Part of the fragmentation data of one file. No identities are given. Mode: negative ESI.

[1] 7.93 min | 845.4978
mz | 96.9602 | 112.9858 | 152.9960 | 241.0119 | 255.2327 | 281.2488 | 305.2490 | 377.2467 | 747.5187 | 748.5299
intensity | 87 | 125 | 103 | 100 | 370 | 1000 | 309 | 190 | 637 | 31

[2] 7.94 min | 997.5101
mz | 75.0397 | 78.9589 | 96.9699 | 163.7971 | 176.9366 | 214.2328 | 539.6721 | 689.5648 | 801.5601 | 831.2805
intensity | 96 | 143 | 1000 | 84 | 137 | 82 | 83 | 326 | 556 | 109

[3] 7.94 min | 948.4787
mz | 78.9588 | 96.9695 | 111.0203 | 177.1609 | 198.9182 | 216.9286 | 579.0593
intensity | 264 | 1000 | 55 | 53 | 938 | 668 | 67

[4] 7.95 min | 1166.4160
mz | 142.9659 | 198.9179 | 198.9484 | 216.9281 | 300.8654 | 318.8747 | 331.2908 | 336.8870 | 472.4475 | 776.9194
intensity | 132 | 153 | 130 | 542 | 845 | 1000 | 134 | 647 | 145 | 146

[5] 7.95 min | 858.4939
mz | 78.9587 | 87.8743 | 127.1506 | 152.9956 | 253.2179 | 283.2641 | 419.2571 | 673.4847 | 703.5049 | 760.5149
intensity | 139 | 109 | 111 | 426 | 180 | 1000 | 400 | 482 | 106 | 147

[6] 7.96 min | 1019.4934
mz | 78.9588 | 96.9693 | 140.9569 | 175.8179 | 198.9180 | 216.9285 | 278.8101 | 604.4248 | 918.6256
intensity | 193 | 242 | 162 | 172 | 822 | 1000 | 189 | 201 | 190

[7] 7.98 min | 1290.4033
mz | 95.0325 | 198.9183 | 202.7741 | 216.9285 | 300.8669 | 318.8773 | 336.8879 | 784.2881 | 1076.0056
intensity | 59 | 275 | 57 | 275 | 793 | 1000 | 735 | 64 | 67

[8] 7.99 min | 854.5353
mz | 78.9588 | 96.9696 | 253.2170
intensity | 302 | 1000 | 10

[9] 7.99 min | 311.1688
mz | 65.9727 | 67.9442 | 76.0734 | 87.9320 | 183.0122 | 191.0285 | 241.0371 | 311.1690
intensity | 7 | 6 | 6 | 7 | 17 | 7 | 9 | 1000

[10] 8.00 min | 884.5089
mz | 152.9957 | 228.9915 | 244.9668 | 281.2490 | 283.2646 | 381.1950 | 419.2575 | 437.2692 | 699.4997 | 786.5349
intensity | 796 | 102 | 114 | 189 | 1000 | 113 | 488 | 179 | 594 | 164

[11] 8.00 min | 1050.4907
mz | 78.9587 | 96.9696 | 176.9360 | 194.9465 | 279.2336 | 569.7703 | 742.5441 | 854.5353 | 921.2679 | 1045.2065
intensity | 320 | 1000 | 206 | 258 | 13 | 12 | 16 | 127 | 11 | 10

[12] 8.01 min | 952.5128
mz | 78.9587 | 96.9696 | 176.9361 | 194.9465 | 854.5383
intensity | 273 | 1000 | 206 | 134 | 35

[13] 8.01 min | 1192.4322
mz | 198.9174 | 216.9283 | 238.1424 | 300.8665 | 307.3506 | 318.8764 | 336.8871 | 555.9345 | 568.0142 | 1166.8580
intensity | 191 | 484 | 95 | 739 | 89 | 1000 | 423 | 92 | 94 | 89

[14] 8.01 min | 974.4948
mz | 78.9587 | 96.9697 | 162.9079 | 166.1389 | 198.9176 | 216.9289 | 313.9546 | 438.1411
intensity | 436 | 763 | 89 | 86 | 1000 | 594 | 81 | 88

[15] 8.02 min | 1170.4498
mz | 96.9696 | 154.9008 | 176.9354 | 194.9467 | 198.9180 | 216.9285 | 296.8954 | 314.9051 | 474.4695 | 808.8621
intensity | 336 | 21 | 45 | 30 | 609 | 1000 | 79 | 148 | 21 | 25

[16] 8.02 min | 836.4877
mz | 78.9586 | 140.0121 | 152.9959 | 255.2333 | 259.2430 | 281.2482 | 283.2633 | 303.2334 | 452.2789 | 738.5123
intensity | 35 | 30 | 88 | 580 | 60 | 30 | 107 | 1000 | 59 | 264

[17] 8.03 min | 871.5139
mz | 96.9599 | 112.9858 | 255.2333 | 279.2319 | 281.2487 | 282.2512 | 305.2485 | 307.2636 | 403.2602 | 773.5344
intensity | 107 | 132 | 120 | 152 | 1000 | 51 | 185 | 187 | 46 | 564

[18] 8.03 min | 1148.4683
mz | 88.0839 | 96.9696 | 165.8018 | 176.9364 | 194.9464 | 203.9791 | 854.5347 | 934.2714
intensity | 52 | 1000 | 58 | 123 | 254 | 63 | 437 | 60

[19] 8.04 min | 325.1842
mz | 70.0339 | 92.9051 | 109.8946 | 142.0057 | 183.0127 | 278.7260 | 314.6925 | 325.1848
intensity | 6 | 8 | 8 | 7 | 15 | 7 | 9 | 1000

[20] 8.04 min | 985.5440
mz | 96.9601 | 241.0118 | 283.2649 | 290.7077 | 305.2494 | 354.2757 | 396.9887 | 600.4232 | 887.5688
intensity | 432 | 328 | 322 | 73 | 372 | 80 | 63 | 77 | 1000

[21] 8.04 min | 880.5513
mz | 78.9588 | 88.8655 | 96.9697 | 256.1832 | 278.0436 | 460.6730 | 610.7443
intensity | 221 | 32 | 1000 | 32 | 39 | 37 | 36

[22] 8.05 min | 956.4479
mz | 78.9586 | 96.9695 | 102.1034 | 255.2339 | 303.2328 | 587.5164 | 738.5059 | 858.4713
intensity | 61 | 337 | 57 | 489 | 1000 | 75 | 448 | 259

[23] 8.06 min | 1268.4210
mz | 96.9696 | 198.9191 | 216.9284 | 296.8968 | 314.9055 | 586.3082 | 785.2682 | 962.3569 | 1115.5269 | 1206.3601
intensity | 212 | 417 | 1000 | 74 | 244 | 57 | 58 | 58 | 62 | 60

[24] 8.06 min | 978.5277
mz | 78.9588 | 96.9696 | 158.8213 | 176.9362 | 194.9458 | 200.2166 | 206.8185
intensity | 326 | 1000 | 39 | 221 | 58 | 39 | 41

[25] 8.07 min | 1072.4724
mz | 78.9588 | 96.9697 | 115.0171 | 135.8758 | 176.9368 | 198.9182 | 216.9287 | 291.7461 | 469.6700
intensity | 299 | 449 | 44 | 40 | 69 | 833 | 1000 | 46 | 54

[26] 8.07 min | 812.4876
mz | 78.9587 | 96.9698 | 152.9958 | 253.2175 | 281.2487 | 307.2646 | 309.2802 | 417.2425 | 714.5078 | 725.5177
intensity | 88 | 43 | 209 | 782 | 1000 | 148 | 115 | 81 | 229 | 108

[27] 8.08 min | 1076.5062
mz | 78.9586 | 96.9696 | 106.0805 | 139.8288 | 176.9357 | 194.9462 | 194.9624 | 320.0580 | 474.0108 | 880.5527
intensity | 326 | 1000 | 33 | 31 | 251 | 196 | 40 | 31 | 34 | 153

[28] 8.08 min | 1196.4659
mz | 96.9694 | 132.8402 | 175.9356 | 198.9175 | 216.9286 | 265.2506 | 314.9027 | 555.9251 | 598.7272 | 832.4937
intensity | 297 | 77 | 86 | 618 | 1000 | 74 | 123 | 87 | 85 | 80

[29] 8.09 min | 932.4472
mz | 96.9696 | 168.1867 | 198.9172 | 253.2172 | 281.2487 | 509.9232 | 553.6232 | 714.5090 | 787.6953 | 834.4761
intensity | 353 | 65 | 89 | 1000 | 957 | 70 | 61 | 654 | 67 | 318

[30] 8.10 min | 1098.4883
mz | 78.9586 | 96.9694 | 176.9362 | 198.9176 | 205.7737 | 216.9277 | 397.2521 | 848.1557
intensity | 357 | 524 | 125 | 783 | 90 | 1000 | 105 | 99

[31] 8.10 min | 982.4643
mz | 96.9696 | 198.9192 | 281.2487 | 303.2336 | 312.0998 | 329.2481 | 420.3783 | 764.5209 | 862.5596 | 884.4915
intensity | 358 | 91 | 319 | 1000 | 81 | 113 | 88 | 735 | 95 | 357

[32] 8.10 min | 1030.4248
mz | 96.9694 | 198.9194 | 216.9280 | 253.2174 | 281.2483 | 325.7141 | 612.4542 | 714.5139 | 812.5500 | 834.4717
intensity | 426 | 271 | 802 | 953 | 1000 | 224 | 231 | 457 | 254 | 415

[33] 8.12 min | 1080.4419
mz | 96.9696 | 198.9174 | 216.9282 | 281.2472 | 301.0535 | 303.2332 | 601.1898 | 764.5284 | 862.5541 | 884.4843
intensity | 245 | 250 | 519 | 225 | 127 | 1000 | 152 | 558 | 563 | 791

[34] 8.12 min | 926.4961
mz | 78.9587 | 96.9696 | 107.0483 | 176.9361 | 194.9471 | 288.9739 | 598.9068 | 641.8469 | 676.4358
intensity | 341 | 1000 | 51 | 199 | 72 | 62 | 58 | 60 | 62

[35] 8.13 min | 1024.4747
mz | 78.9586 | 87.8803 | 96.9696 | 150.1453 | 176.9363 | 194.9473 | 504.9003 | 647.8607 | 828.5182 | 937.5891
intensity | 438 | 90 | 1000 | 78 | 143 | 130 | 80 | 91 | 110 | 83

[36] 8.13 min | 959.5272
mz | 96.9599 | 191.8461 | 220.2454 | 279.2342 | 332.6887 | 419.2625 | 552.1469 | 861.5527
intensity | 313 | 178 | 180 | 169 | 189 | 206 | 226 | 1000

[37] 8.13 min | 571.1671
mz | 275.3279 | 463.9348 | 473.1899 | 474.1930 | 487.3077
intensity | 31 | 32 | 1000 | 36 | 34

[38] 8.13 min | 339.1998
mz | 183.0117 | 196.1897 | 304.3140 | 339.1999
intensity | 24 | 22 | 23 | 1000

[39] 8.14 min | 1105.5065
mz | 91.3167 | 103.2623 | 142.3160 | 788.6867 | 887.5695
intensity | 1000 | 174 | 166 | 214 | 934

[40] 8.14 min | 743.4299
mz | 78.9585 | 97.9370 | 152.9962 | 227.2014 | 253.2189 | 255.2331 | 375.2316 | 391.2217 | 500.7274 | 645.4517
intensity | 316 | 234 | 1000 | 358 | 394 | 504 | 397 | 263 | 250 | 316

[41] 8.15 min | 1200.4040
mz | 96.9697 | 173.9611 | 198.9180 | 300.8656 | 318.8758 | 494.6765 | 764.5261
intensity | 500 | 474 | 667 | 626 | 1000 | 642 | 822

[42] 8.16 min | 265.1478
mz | 53.9610 | 71.0454 | 96.9601 | 106.0768 | 265.1479
intensity | 8 | 8 | 323 | 7 | 1000

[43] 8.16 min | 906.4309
mz | 96.9697 | 198.9193 | 253.2170 | 255.2321 | 592.9102 | 688.4917 | 808.4564
intensity | 554 | 161 | 1000 | 236 | 171 | 306 | 289

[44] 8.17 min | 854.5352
mz | 78.9587 | 96.9696 | 255.2325 | 281.2476 | 713.5619
intensity | 272 | 1000 | 12 | 11 | 12

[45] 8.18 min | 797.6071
mz | 78.9590 | 241.2173 | 288.2928 | 289.2949 | 318.1170 | 427.7871 | 466.2951 | 737.5839
intensity | 13 | 364 | 1000 | 12 | 10 | 11 | 23 | 195

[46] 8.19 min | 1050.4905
mz | 78.9587 | 96.9696 | 176.9360 | 194.9465 | 546.6458 | 778.1169 | 854.5296 | 858.1326 | 951.9721
intensity | 328 | 1000 | 232 | 250 | 21 | 19 | 148 | 21 | 20

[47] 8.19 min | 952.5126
mz | 78.9588 | 96.9696 | 176.9366 | 194.9468 | 287.8338 | 431.8415 | 625.7817 | 778.2570 | 854.5324 | 864.6000
intensity | 258 | 1000 | 140 | 129 | 12 | 16 | 14 | 16 | 25 | 16

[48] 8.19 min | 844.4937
mz | 78.9590 | 96.9695 | 196.0378 | 283.2440 | 327.2332 | 418.2723 | 436.2833 | 746.5143 | 747.5130 | 775.0531
intensity | 43 | 183 | 39 | 411 | 1000 | 74 | 352 | 402 | 59 | 44

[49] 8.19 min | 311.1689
mz | 67.9565 | 74.0327 | 76.0228 | 85.0037 | 87.9266 | 155.1543 | 183.0126 | 301.3697 | 304.1234 | 311.1690
intensity | 6 | 6 | 6 | 6 | 6 | 8 | 15 | 7 | 6 | 1000

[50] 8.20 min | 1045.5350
mz | 78.9588 | 96.9696 | 121.0923 | 176.9356 | 194.9467 | 402.0651 | 487.3129 | 714.5295 | 849.5812 | 871.8732
intensity | 257 | 1000 | 39 | 276 | 251 | 57 | 51 | 53 | 100 | 54

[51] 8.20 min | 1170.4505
mz | 96.9697 | 176.9355 | 198.9175 | 216.9284 | 314.9049 | 387.8293 | 475.4621 | 482.9440 | 535.0035 | 1084.9294
intensity | 386 | 46 | 524 | 1000 | 165 | 44 | 46 | 52 | 49 | 47

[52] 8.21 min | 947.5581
mz | 78.9587 | 96.9696 | 176.9362 | 194.9476 | 687.0883
intensity | 249 | 1000 | 228 | 111 | 36

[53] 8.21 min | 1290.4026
mz | 198.9196 | 216.9289 | 300.8655 | 318.8767 | 336.8866 | 384.8048 | 496.4498 | 530.0722 | 913.8349 | 959.3395
intensity | 202 | 569 | 896 | 1000 | 834 | 175 | 201 | 171 | 173 | 220

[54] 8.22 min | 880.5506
mz | 78.9587 | 96.9696 | 140.0403 | 175.1494 | 260.9961 | 305.2492
intensity | 281 | 1000 | 13 | 15 | 13 | 17

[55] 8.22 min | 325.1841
mz | 121.1171 | 143.1316 | 183.0126 | 325.1846
intensity | 9 | 7 | 29 | 1000

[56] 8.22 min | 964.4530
mz | 78.9585 | 96.9696 | 123.0233 | 198.9172 | 263.2962 | 327.2329 | 436.2836 | 676.3572 | 746.5173 | 866.4748
intensity | 219 | 325 | 180 | 300 | 181 | 693 | 299 | 202 | 1000 | 221

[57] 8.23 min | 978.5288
mz | 78.9588 | 96.9696 | 141.9018 | 176.9366 | 194.9464 | 321.2901 | 349.4067 | 403.9116 | 406.8542 | 645.5736
intensity | 318 | 1000 | 21 | 155 | 95 | 20 | 19 | 22 | 20 | 22

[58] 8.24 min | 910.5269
mz | 78.9588 | 96.9696 | 152.9962 | 253.2181 | 283.2645 | 305.2476 | 419.2559 | 714.5143 | 725.5165 | 812.5438
intensity | 400 | 500 | 414 | 200 | 1000 | 184 | 364 | 190 | 772 | 162

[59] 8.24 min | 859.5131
mz | 96.9600 | 152.9955 | 171.0075 | 255.2334 | 269.2482 | 281.2487 | 295.2644 | 761.5365 | 762.5329 | 798.5658
intensity | 165 | 106 | 34 | 425 | 175 | 604 | 1000 | 721 | 68 | 34

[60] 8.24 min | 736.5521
mz | 90.0911 | 227.2018 | 243.1402 | 255.2334 | 437.7771 | 462.7432 | 466.3260 | 539.5324 | 594.1975 | 676.5327
intensity | 30 | 1000 | 30 | 151 | 31 | 34 | 36 | 41 | 32 | 302

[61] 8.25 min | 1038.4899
mz | 78.9588 | 96.9697 | 176.9362 | 194.9468 | 223.7489 | 263.9147 | 340.9189 | 460.5140 | 506.9332 | 842.5339
intensity | 205 | 1000 | 164 | 190 | 61 | 47 | 43 | 49 | 45 | 200

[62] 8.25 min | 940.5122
mz | 78.9588 | 93.0755 | 96.9696 | 176.9364 | 194.9463 | 259.9981 | 605.1740
intensity | 249 | 33 | 1000 | 168 | 70 | 34 | 36

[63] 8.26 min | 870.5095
mz | 96.9696 | 115.9284 | 283.2430 | 319.6606 | 327.2333 | 444.2878 | 462.2982 | 668.5981 | 772.5330 | 819.6555
intensity | 91 | 80 | 446 | 79 | 1000 | 87 | 395 | 87 | 532 | 81

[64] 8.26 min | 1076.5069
mz | 78.9589 | 96.9696 | 169.0897 | 176.9360 | 194.9465 | 751.9100 | 770.3536 | 840.1541 | 880.5494 | 899.9708
intensity | 321 | 1000 | 34 | 234 | 168 | 36 | 32 | 37 | 103 | 37

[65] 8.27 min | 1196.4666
mz | 96.9695 | 176.9348 | 179.2192 | 198.9184 | 216.9287 | 236.1604 | 314.9070 | 357.9122 | 635.0414 | 768.7872
intensity | 327 | 97 | 73 | 601 | 1000 | 75 | 128 | 74 | 83 | 80

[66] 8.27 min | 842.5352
mz | 78.9587 | 79.8644 | 96.9696 | 106.9506 | 107.4493 | 132.2380 | 136.6132 | 176.5918
intensity | 296 | 16 | 1000 | 18 | 19 | 17 | 18 | 19

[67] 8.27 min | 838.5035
mz | 78.9587 | 152.9958 | 279.2331 | 281.2486 | 307.2640 | 309.2817 | 335.2974 | 478.2954 | 740.5297 | 751.5312
intensity | 78 | 138 | 1000 | 364 | 71 | 115 | 33 | 34 | 227 | 74

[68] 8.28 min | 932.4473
mz | 96.9695 | 253.2171 | 279.2332 | 281.2497 | 466.5333 | 534.5214 | 714.5102 | 834.4788
intensity | 268 | 881 | 1000 | 250 | 209 | 212 | 366 | 413

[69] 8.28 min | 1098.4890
mz | 78.9588 | 96.9695 | 154.0127 | 198.9180 | 216.9284 | 333.8470 | 856.5092
intensity | 242 | 394 | 100 | 752 | 1000 | 112 | 113

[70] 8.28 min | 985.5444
mz | 96.9602 | 152.9961 | 223.0020 | 241.0117 | 283.2643 | 305.2486 | 419.2563 | 581.3093 | 887.5702 | 888.5739
intensity | 297 | 97 | 81 | 260 | 410 | 483 | 79 | 81 | 1000 | 87

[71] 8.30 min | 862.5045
mz | 149.9227 | 259.2419 | 281.2484 | 303.2328 | 305.2470 | 764.5286 | 817.3907
intensity | 57 | 70 | 544 | 1000 | 73 | 307 | 67

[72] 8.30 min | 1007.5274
mz | 78.9587 | 152.9960 | 223.0008 | 241.0125 | 283.2643 | 305.2487 | 419.2593 | 581.3130 | 887.5692 | 888.5712
intensity | 81 | 110 | 78 | 285 | 352 | 438 | 91 | 83 | 1000 | 40

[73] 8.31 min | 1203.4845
mz | 133.8724 | 241.0118 | 283.2639 | 305.2484 | 366.1029 | 419.2566 | 887.5693
intensity | 29 | 91 | 123 | 157 | 26 | 34 | 1000

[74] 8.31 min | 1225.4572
mz | 152.9965 | 241.0128 | 283.2659 | 305.2488 | 329.1968 | 419.2595 | 581.3158 | 887.5690 | 962.7350 | 1109.4819
intensity | 42 | 110 | 62 | 68 | 32 | 57 | 58 | 1000 | 36 | 52

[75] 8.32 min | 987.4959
mz | 78.9587 | 96.9603 | 241.0122 | 283.2651 | 305.2477 | 306.2517 | 888.5741 | 889.5769 | 969.4860 | 987.4910
intensity | 290 | 380 | 321 | 424 | 295 | 251 | 280 | 1000 | 114 | 531

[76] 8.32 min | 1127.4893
mz | 152.9955 | 241.0114 | 283.2643 | 305.2491 | 473.9515 | 492.9134 | 536.3311 | 540.7590 | 887.5679 | 900.6201
intensity | 59 | 292 | 188 | 413 | 57 | 54 | 54 | 54 | 1000 | 54

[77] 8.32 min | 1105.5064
mz | 78.9588 | 152.9962 | 223.0010 | 241.0121 | 283.2643 | 297.0384 | 305.2490 | 419.2562 | 581.3098 | 887.5698
intensity | 29 | 37 | 31 | 154 | 132 | 16 | 236 | 76 | 80 | 1000

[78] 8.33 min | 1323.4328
mz | 241.0119 | 283.2661 | 305.2491 | 406.8940 | 543.0954 | 579.6000 | 887.5698 | 887.7344 | 1014.2981 | 1319.2419
intensity | 77 | 108 | 57 | 56 | 67 | 54 | 1000 | 88 | 57 | 58

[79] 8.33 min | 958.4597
mz | 78.9588 | 96.9698 | 198.9181 | 279.2331 | 281.2491 | 740.5239 | 860.4946
intensity | 69 | 153 | 95 | 1000 | 336 | 538 | 186

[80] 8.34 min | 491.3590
mz | 70.0101 | 119.9293 | 216.9162 | 473.1905
intensity | 81 | 103 | 98 | 1000

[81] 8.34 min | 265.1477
mz | 58.9896 | 61.9124 | 88.8846 | 96.9601 | 265.1481
intensity | 8 | 9 | 12 | 270 | 1000

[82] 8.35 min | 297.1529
mz | 78.9589 | 84.0227 | 176.9362 | 297.1531
intensity | 18 | 14 | 180 | 1000

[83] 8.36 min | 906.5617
mz | 78.9586 | 96.9697 | 211.9223 | 308.6963 | 334.8971
intensity | 397 | 1000 | 43 | 50 | 56

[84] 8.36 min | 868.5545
mz | 78.9587 | 87.8744 | 96.9696 | 194.0665 | 360.7215 | 363.7338 | 439.8498 | 735.8346 | 856.1775
intensity | 330 | 73 | 1000 | 76 | 79 | 74 | 75 | 78 | 80

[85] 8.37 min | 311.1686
mz | 91.3158 | 183.0124 | 311.1693
intensity | 14 | 32 | 1000

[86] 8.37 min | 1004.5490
mz | 78.9587 | 96.9696 | 357.3147 | 626.7878
intensity | 179 | 1000 | 79 | 95

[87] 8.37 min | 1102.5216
mz | 78.9588 | 96.9640 | 96.9694 | 194.9467 | 236.9372 | 485.8274 | 600.1940 | 845.3507 | 1009.7611
intensity | 390 | 148 | 1000 | 144 | 113 | 107 | 112 | 117 | 149

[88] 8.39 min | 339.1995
mz | 69.9913 | 74.9204 | 106.9246 | 166.1892 | 183.0115 | 339.1998
intensity | 17 | 18 | 21 | 18 | 23 | 1000

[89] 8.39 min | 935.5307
mz | 96.0368 | 96.9600 | 152.9956 | 241.0124 | 255.2339 | 283.2647 | 645.1558 | 782.3999 | 837.5504 | 909.5035
intensity | 124 | 166 | 164 | 165 | 440 | 218 | 137 | 115 | 1000 | 114

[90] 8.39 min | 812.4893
mz | 78.9587 | 96.9698 | 152.9962 | 253.2178 | 255.2335 | 279.2332 | 283.2646 | 303.2328 | 714.5083 | 725.5172
intensity | 202 | 247 | 292 | 343 | 331 | 1000 | 572 | 465 | 303 | 202

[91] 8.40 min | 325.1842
mz | 79.8912 | 87.8828 | 95.0226 | 183.0120 | 206.0770 | 325.1845
intensity | 5 | 6 | 8 | 15 | 7 | 1000

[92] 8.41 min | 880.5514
mz | 74.8803 | 78.9586 | 96.9696 | 193.9513 | 208.8375 | 375.2645 | 481.2498 | 813.5702 | 864.9255
intensity | 48 | 195 | 1000 | 60 | 47 | 56 | 57 | 68 | 58

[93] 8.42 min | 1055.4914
mz | 107.9819 | 247.1528 | 283.2652 | 358.0583 | 415.8032 | 529.0568 | 837.5516 | 978.4194
intensity | 146 | 159 | 267 | 166 | 196 | 162 | 1000 | 177

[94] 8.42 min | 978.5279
mz | 78.9586 | 96.9696 | 117.1227 | 176.9355 | 363.3766 | 637.6042 | 750.9717
intensity | 116 | 1000 | 88 | 123 | 122 | 106 | 103

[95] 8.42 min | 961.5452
mz | 96.9601 | 96.9694 | 152.9955 | 241.0121 | 281.2485 | 283.2642 | 419.2566 | 863.5693 | 863.7338 | 864.5659
intensity | 359 | 54 | 57 | 269 | 350 | 380 | 116 | 1000 | 42 | 43

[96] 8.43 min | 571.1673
mz | 54.0515 | 71.9726 | 78.9581 | 473.1905 | 491.1949
intensity | 21 | 21 | 25 | 1000 | 27

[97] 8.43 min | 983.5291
mz | 152.9957 | 223.0011 | 227.0302 | 241.0118 | 281.2492 | 283.2643 | 419.2570 | 552.4525 | 581.3052 | 863.5710
intensity | 119 | 37 | 32 | 220 | 280 | 354 | 46 | 30 | 51 | 1000

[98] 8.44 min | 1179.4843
mz | 94.1297 | 171.9150 | 281.2487 | 283.2666 | 328.7471 | 386.2075 | 388.7538 | 863.5710
intensity | 35 | 42 | 82 | 50 | 45 | 46 | 42 | 1000

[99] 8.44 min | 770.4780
mz | 78.9586 | 96.9699 | 99.9746 | 227.2018 | 253.2177 | 253.2444 | 281.2477 | 418.2765 | 436.2844 | 672.5013
intensity | 27 | 41 | 27 | 287 | 1000 | 34 | 185 | 53 | 47 | 243

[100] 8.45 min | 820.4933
mz | 78.9589 | 259.2433 | 303.2332 | 304.2367 | 418.2725 | 436.2835 | 467.8575 | 491.1423 | 506.2716 | 722.5146
intensity | 13 | 61 | 1000 | 19 | 51 | 167 | 13 | 14 | 12 | 296

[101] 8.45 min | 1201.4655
mz | 149.9322 | 202.9474 | 241.0124 | 281.2477 | 283.2648 | 377.9182 | 863.5680 | 1055.5970
intensity | 53 | 41 | 81 | 180 | 89 | 49 | 1000 | 59

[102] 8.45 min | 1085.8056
mz | 78.9588 | 96.9695 | 152.9955 | 160.9161 | 281.2486 | 283.2638 | 419.2522 | 463.2486 | 958.8884 | 1085.8086
intensity | 101 | 75 | 66 | 61 | 598 | 494 | 68 | 878 | 71 | 1000

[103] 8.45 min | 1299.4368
mz | 90.6864 | 95.3818 | 692.5168 | 863.5686
intensity | 53 | 54 | 69 | 1000

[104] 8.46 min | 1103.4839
mz | 96.9698 | 174.7896 | 241.0123 | 281.2490 | 283.2659 | 523.6264 | 847.4645 | 863.5679 | 1024.9631
intensity | 182 | 87 | 183 | 451 | 161 | 84 | 95 | 1000 | 110

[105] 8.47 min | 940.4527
mz | 78.9586 | 96.9696 | 198.9182 | 216.9282 | 259.2427 | 303.2332 | 436.2833 | 443.4036 | 722.5126 | 842.4686
intensity | 73 | 400 | 76 | 77 | 43 | 1000 | 150 | 42 | 542 | 208

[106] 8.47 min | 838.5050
mz | 78.9588 | 152.9958 | 255.2328 | 279.2334 | 281.2490 | 283.2643 | 305.2495 | 419.2579 | 740.5267 | 751.5330
intensity | 276 | 492 | 292 | 849 | 434 | 1000 | 597 | 304 | 442 | 305

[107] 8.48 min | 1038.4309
mz | 96.9695 | 198.9177 | 216.9286 | 224.7735 | 303.2338 | 388.9135 | 521.4974 | 632.1357 | 722.5179 | 842.4725
intensity | 342 | 179 | 312 | 77 | 1000 | 76 | 81 | 89 | 395 | 546

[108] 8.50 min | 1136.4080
mz | 82.0025 | 181.0027 | 190.0759 | 216.9286 | 303.2313 | 314.9052 | 544.3029 | 602.1674 | 842.4738
intensity | 253 | 260 | 257 | 566 | 311 | 295 | 358 | 406 | 1000

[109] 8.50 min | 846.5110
mz | 78.9588 | 203.9909 | 285.2584 | 303.2339 | 305.2494 | 329.2487 | 418.2737 | 436.2825 | 462.2981 | 748.5292
intensity | 30 | 30 | 92 | 531 | 54 | 1000 | 47 | 157 | 51 | 415

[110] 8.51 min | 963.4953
mz | 78.9586 | 96.9602 | 241.0120 | 281.2487 | 282.2518 | 283.2648 | 284.2661 | 784.4365 | 865.5785 | 963.4980
intensity | 98 | 154 | 148 | 160 | 137 | 295 | 88 | 96 | 1000 | 380

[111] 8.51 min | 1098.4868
mz | 78.9588 | 96.9695 | 194.9470 | 198.9179 | 216.9285 | 717.9591 | 838.0782 | 915.3978 | 956.0748 | 957.5126
intensity | 214 | 556 | 53 | 777 | 1000 | 59 | 55 | 54 | 63 | 53

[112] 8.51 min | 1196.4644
mz | 96.9697 | 198.9178 | 216.9286 | 249.2333 | 314.9048 | 320.7770 | 396.1856 | 525.4819 | 572.9244 | 1013.2878
intensity | 358 | 571 | 1000 | 44 | 92 | 55 | 52 | 53 | 52 | 58

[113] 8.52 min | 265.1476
mz | 96.9601 | 127.8306 | 142.1500 | 265.1481
intensity | 266 | 9 | 9 | 1000

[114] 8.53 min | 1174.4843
mz | 96.9697 | 108.0535 | 176.9360 | 194.9459 | 747.5114 | 880.5452
intensity | 1000 | 106 | 264 | 283 | 137 | 249

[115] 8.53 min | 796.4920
mz | 78.9586 | 96.0998 | 253.2174 | 281.2476 | 444.2901 | 462.2980 | 470.3430 | 698.5172
intensity | 25 | 25 | 1000 | 60 | 31 | 49 | 35 | 135

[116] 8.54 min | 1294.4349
mz | 96.9701 | 198.9182 | 216.9286 | 314.9049 | 388.4136 | 687.8540 | 1201.9286
intensity | 170 | 414 | 1000 | 138 | 106 | 102 | 119

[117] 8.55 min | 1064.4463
mz | 96.9697 | 216.9282 | 303.2342 | 329.2496 | 586.4696 | 597.6417 | 599.9885 | 748.5309 | 858.3154 | 868.4954
intensity | 311 | 446 | 992 | 414 | 233 | 243 | 294 | 1000 | 268 | 951

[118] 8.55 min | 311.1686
mz | 71.9494 | 80.0130 | 126.9415 | 183.0123 | 188.0305 | 311.1689
intensity | 7 | 7 | 7 | 34 | 9 | 1000

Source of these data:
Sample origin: Homo sapiens
MS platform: Thermo Q Exactive Orbitrap
Run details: material: LNCaP AI cells; extract: butanol-methanol (1:1); method: negative polarity, reversed-phase C18; strain: LNCaP AI; chromatography: Reversed phase; Acquity CSH C18 (100 x 2.1mm, 1.7um)
Dataset: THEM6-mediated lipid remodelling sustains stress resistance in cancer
